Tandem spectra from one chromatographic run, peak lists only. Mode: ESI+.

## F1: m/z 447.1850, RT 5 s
Strong at m/z 155.0702.
Medium at m/z 83.0503; 99.0450; 103.0398; 111.0456; 129.0559; 156.0756; 169.0509; 173.0834; 215.0946; 217.1071; 231.0900.
Weak at m/z 207.1249; 213.0793; 215.0764; 296.2319; 300.8660; 403.1658.

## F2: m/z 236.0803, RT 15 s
Strong at m/z 213.9226; 236.0804.
Medium at m/z 155.0703; 163.0278; 169.9330; 173.0833; 183.9122; 185.9281; 193.1003; 201.9230; 203.9386; 214.0891; 214.9233; 219.9332; 231.9331.
Weak at m/z 111.0455; 181.0407; 213.8936.

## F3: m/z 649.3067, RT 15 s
Strong at m/z 155.0703; 217.1103.
Medium at m/z 111.0454; 151.1312; 173.0835; 218.1116; 302.1882; 357.7104; 649.3139.
Weak at m/z 150.9585.

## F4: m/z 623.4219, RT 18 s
Strong at m/z 158.1175; 289.2119.
Medium at m/z 114.0916; 290.2151.
Weak at m/z 159.1210.

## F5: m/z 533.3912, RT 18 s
Strong at m/z 114.0916; 158.1175; 245.1857; 289.2119.
Medium at m/z 115.0949; 159.1210; 246.1890; 290.2151.

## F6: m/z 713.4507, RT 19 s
Strong at m/z 176.1281.
Medium at m/z 114.0916; 158.1175; 177.1315; 202.1437; 289.2118; 333.2379.
Weak at m/z 203.1472; 290.2152.

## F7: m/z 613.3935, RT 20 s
Strong at m/z 158.1175; 289.2119.
Medium at m/z 114.0916; 159.1210; 290.2150.

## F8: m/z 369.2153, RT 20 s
Strong at m/z 158.1175; 176.1281; 238.1203.
Medium at m/z 114.0916; 177.1316; 194.0942; 202.1437; 239.1236; 240.1172; 289.2119; 290.2151; 369.2148.
Weak at m/z 100.0760; 132.1020; 153.1073; 159.1211; 196.0914; 203.1471.

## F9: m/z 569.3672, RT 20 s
Strong at m/z 114.0916; 158.1175; 289.2119.
Medium at m/z 115.0949; 159.1210; 245.1858; 290.2151.
Weak at m/z 246.1891.

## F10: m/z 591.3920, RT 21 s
Strong at m/z 158.1175; 289.2119.
Medium at m/z 114.0916; 159.1211; 290.2152.
Weak at m/z 174.1124; 202.1435; 305.2068.

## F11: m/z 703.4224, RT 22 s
Strong at m/z 158.1175; 176.1281; 289.2118.
Medium at m/z 114.0916; 159.1211; 202.1437; 238.1204; 290.2149; 369.2143.
Weak at m/z 115.0963; 177.1339; 240.1215; 289.1672; 333.2437; 371.2205.

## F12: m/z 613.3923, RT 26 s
Strong at m/z 158.1175; 289.2119.
Medium at m/z 114.0916; 159.1210; 290.2154.
Weak at m/z 115.0946; 231.0434.

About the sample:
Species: Homo sapiens
Acquired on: Q Exactive
Preparation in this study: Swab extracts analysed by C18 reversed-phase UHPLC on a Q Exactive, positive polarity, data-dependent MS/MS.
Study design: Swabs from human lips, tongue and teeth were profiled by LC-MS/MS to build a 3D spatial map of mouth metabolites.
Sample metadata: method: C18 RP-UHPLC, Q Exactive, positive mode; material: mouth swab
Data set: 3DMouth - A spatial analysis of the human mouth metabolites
